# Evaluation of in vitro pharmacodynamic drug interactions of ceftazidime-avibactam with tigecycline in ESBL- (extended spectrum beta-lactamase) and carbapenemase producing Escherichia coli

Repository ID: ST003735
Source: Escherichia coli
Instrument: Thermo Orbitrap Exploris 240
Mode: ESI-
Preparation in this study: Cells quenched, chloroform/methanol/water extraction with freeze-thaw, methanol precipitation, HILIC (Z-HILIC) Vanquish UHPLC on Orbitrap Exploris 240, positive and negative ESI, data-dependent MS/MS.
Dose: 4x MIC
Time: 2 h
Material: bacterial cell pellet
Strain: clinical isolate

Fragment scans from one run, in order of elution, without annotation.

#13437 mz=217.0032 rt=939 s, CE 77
#m/z 相対強度
59.0139 100
59.2605 5
69.8064 4
76.3028 5
78.6459 4
79.8475 5
174.9928 30
217.0038 6

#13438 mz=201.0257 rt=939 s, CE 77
#m/z 相対強度
49.0061 4
59.0139 100
72.9403 4
157.0367 6
201.0270 7

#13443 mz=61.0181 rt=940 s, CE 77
#m/z 相対強度
60.9933 1
61.0181 100

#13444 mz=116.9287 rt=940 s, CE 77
#m/z 相対強度
59.0142 2
73.0297 7
99.9259 38
116.9287 100

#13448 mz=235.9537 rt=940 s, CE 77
#m/z 相対強度
51.0031 33
59.0140 100
141.0112 34
166.9239 31

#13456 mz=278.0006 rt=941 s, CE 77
#m/z 相対強度
50.0202 78
59.0084 71
61.9885 100
183.9124 80

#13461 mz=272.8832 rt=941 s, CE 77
#m/z 相対強度
99.9260 40
116.9286 100
199.2359 5
272.8849 14

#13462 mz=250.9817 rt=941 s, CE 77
#m/z 相対強度
66.7714 84
74.6929 88
77.1031 94
88.6343 88
136.5641 100
146.2150 86
193.7146 92
216.4551 88
224.2537 93

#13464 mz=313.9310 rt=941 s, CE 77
#m/z 相対強度
61.9885 100
90.6416 18
143.2926 15
163.9143 22

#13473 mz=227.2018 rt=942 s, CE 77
#m/z 相対強度
76.8174 30
227.2026 100

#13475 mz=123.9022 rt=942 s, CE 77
#m/z 相対強度
43.4971 8
43.5886 9
52.5831 8
58.7114 7
101.3233 8
106.9827 9
108.8442 10
123.9022 100

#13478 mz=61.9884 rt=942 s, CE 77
#m/z 相対強度
45.9935 6
61.9885 100

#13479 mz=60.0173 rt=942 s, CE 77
#m/z 相対強度
60.0173 100

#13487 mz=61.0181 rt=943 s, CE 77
#m/z 相対強度
61.0181 100

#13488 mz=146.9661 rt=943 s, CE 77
#m/z 相対強度
45.9936 4
54.0084 2
61.9885 100
80.6761 3
113.5158 2

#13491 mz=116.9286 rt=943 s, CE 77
#m/z 相対強度
40.5414 2
46.8764 2
73.0297 6
77.5106 2
81.1849 2
99.9259 33
100.8319 2
116.9287 100

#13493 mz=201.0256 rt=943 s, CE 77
#m/z 相対強度
56.9852 4
59.0139 100
126.1693 4
157.0357 5
201.0257 4

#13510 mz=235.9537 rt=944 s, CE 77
#m/z 相対強度
57.0292 40
59.0140 100
66.0749 34
161.1335 34
226.8158 36

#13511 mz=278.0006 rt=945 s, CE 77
#m/z 相対強度
52.7389 97
55.9935 100
136.2066 93

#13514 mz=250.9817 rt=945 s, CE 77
#m/z 相対強度
94.7101 100
149.0853 100

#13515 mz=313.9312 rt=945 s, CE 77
#m/z 相対強度
61.9885 100
62.0794 8
66.0832 8
280.3409 9
302.9906 10

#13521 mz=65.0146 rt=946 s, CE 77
#m/z 相対強度
40.9347 5
65.0146 100

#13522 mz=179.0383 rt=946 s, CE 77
#m/z 相対強度
95.5824 100

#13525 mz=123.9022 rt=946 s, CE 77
#m/z 相対強度
44.9480 7
64.6866 7
67.1656 9
80.6320 9
103.5002 7
123.9023 100

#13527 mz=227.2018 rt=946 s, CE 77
#m/z 相対強度
51.8839 21
98.5150 20
117.4330 22
121.6912 22
175.2141 20
227.2037 100

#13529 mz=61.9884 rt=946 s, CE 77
#m/z 相対強度
45.9935 6
61.9884 100

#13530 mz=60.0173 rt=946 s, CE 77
#m/z 相対強度
60.0173 100

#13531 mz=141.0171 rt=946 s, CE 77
#m/z 相対強度
59.0139 100

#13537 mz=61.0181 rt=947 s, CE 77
#m/z 相対強度
61.0181 100

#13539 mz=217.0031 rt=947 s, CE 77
#m/z 相対強度
59.0138 100
141.1597 4
174.9926 37
189.7697 3
217.0030 11

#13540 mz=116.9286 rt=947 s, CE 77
#m/z 相対強度
73.0296 9
99.9259 38
116.9287 100

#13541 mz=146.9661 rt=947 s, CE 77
#m/z 相対強度
45.9935 6
61.9884 100

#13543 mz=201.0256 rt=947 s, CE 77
#m/z 相対強度
56.2020 4
59.0139 100
101.2819 4
196.9466 4
201.0253 6

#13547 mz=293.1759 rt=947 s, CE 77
#m/z 相対強度
144.9731 8
220.1483 44
221.1544 100
236.1048 55
274.8807 15

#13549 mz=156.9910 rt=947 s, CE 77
#m/z 相対強度
59.0139 100

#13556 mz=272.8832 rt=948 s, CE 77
#m/z 相対強度
52.0427 5
99.9259 34
116.9287 100
236.8647 7
272.8855 9

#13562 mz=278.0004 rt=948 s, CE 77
#m/z 相対強度
50.6627 100
65.7104 80
73.9778 84
84.3725 81
95.3539 84
102.6471 75
103.5078 74
187.3221 79

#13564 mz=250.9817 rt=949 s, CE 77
#m/z 相対強度
51.0283 84
54.9362 87
70.9863 90
150.8136 79
205.1279 100
231.2376 85

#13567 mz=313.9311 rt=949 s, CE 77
#m/z 相対強度
54.0138 13
54.7723 11
61.9885 100
62.2022 11
68.0462 11
132.2007 12

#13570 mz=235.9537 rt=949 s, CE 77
#m/z 相対強度
59.0140 100
70.0868 42
74.6628 40
77.2545 45
83.4528 39
124.2513 40
169.5425 42

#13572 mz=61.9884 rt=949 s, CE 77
#m/z 相対強度
45.9935 6
61.9884 100

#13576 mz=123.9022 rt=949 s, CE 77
#m/z 相対強度
46.7519 9
53.7622 7
66.5873 9
95.2564 9
123.9022 100

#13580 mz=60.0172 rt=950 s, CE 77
#m/z 相対強度
60.0173 100

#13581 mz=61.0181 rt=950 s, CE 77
#m/z 相対強度
61.0181 100

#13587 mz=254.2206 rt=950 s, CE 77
#m/z 相対強度
56.4395 35
82.2371 30
190.3167 32
254.2215 100

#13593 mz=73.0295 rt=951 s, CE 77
#m/z 相対強度
55.8034 5
73.0296 100

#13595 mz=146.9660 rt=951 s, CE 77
#m/z 相対強度
43.1065 3
43.7558 2
44.4636 3
45.9935 6
55.4614 3
61.9884 100
67.4159 3
70.0237 3
132.4765 3

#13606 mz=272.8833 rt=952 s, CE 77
#m/z 相対強度
99.9188 6
99.9257 30
116.9286 100
254.8730 5
272.8840 13

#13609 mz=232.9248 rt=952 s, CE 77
#m/z 相対強度
124.1550 6
154.9479 18
214.9143 100
232.9250 36

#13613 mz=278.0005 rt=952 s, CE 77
#m/z 相対強度
60.8854 62
61.9886 100
67.8955 60
77.4059 64

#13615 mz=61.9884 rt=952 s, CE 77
#m/z 相対強度
45.9935 7
61.9884 100

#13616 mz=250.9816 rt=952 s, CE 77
#m/z 相対強度
85.0658 78
101.4813 100
109.9123 100

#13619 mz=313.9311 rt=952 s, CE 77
#m/z 相対強度
61.9884 100
83.0596 12
126.8527 11
196.7676 11

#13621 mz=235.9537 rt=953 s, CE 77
#m/z 相対強度
52.9250 49
53.9852 46
59.0140 100
61.9887 58
82.0119 45
101.9862 47

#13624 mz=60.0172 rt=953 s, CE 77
#m/z 相対強度
60.0173 100

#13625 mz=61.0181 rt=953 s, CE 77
#m/z 相対強度
60.9345 1
60.9935 1
61.0181 100

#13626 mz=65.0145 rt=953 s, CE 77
#m/z 相対強度
46.8626 5
65.0146 100

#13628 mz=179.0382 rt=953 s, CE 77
#m/z 相対強度
104.7775 100

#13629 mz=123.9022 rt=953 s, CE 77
#m/z 相対強度
60.9849 8
79.9051 9
123.9024 100

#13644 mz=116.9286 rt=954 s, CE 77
#m/z 相対強度
73.0298 7
99.9259 41
116.9287 100

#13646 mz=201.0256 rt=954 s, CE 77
#m/z 相対強度
59.0139 100
71.0360 4
157.0368 7
201.0265 8

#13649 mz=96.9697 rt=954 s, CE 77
#m/z 相対強度
78.9593 100
78.9654 26
79.9579 16
96.9693 23

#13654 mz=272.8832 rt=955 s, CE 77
#m/z 相対強度
62.9399 4
99.9258 42
116.9288 100
236.8641 4
272.8855 7

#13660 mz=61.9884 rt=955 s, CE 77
#m/z 相対強度
45.9935 7
61.9884 100

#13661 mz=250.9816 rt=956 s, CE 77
#m/z 相対強度
51.6829 91
70.3210 87
74.4171 89
108.0478 90
178.9859 100

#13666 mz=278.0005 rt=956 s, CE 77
#m/z 相対強度
61.9885 100
194.9554 59
275.8493 51

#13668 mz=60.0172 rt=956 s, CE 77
#m/z 相対強度
60.0173 100

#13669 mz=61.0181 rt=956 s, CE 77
#m/z 相対強度
57.9620 1
61.0181 100

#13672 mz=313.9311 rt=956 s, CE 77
#m/z 相対強度
51.0045 12
61.9884 100
80.0569 13
93.9925 12

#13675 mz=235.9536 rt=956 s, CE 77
#m/z 相対強度
59.0139 100
60.7211 35
154.7969 37
214.4547 36
230.1489 41

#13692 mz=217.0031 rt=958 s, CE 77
#m/z 相対強度
59.0139 100
79.9970 4
174.9929 29
217.0040 10

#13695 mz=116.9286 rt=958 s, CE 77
#m/z 相対強度
59.0140 2
73.0294 6
99.9259 24
116.9287 100

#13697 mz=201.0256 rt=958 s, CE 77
#m/z 相対強度
59.0139 100
72.0416 3
130.0999 3
157.0358 6

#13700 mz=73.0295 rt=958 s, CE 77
#m/z 相対強度
62.0939 5
73.0296 100
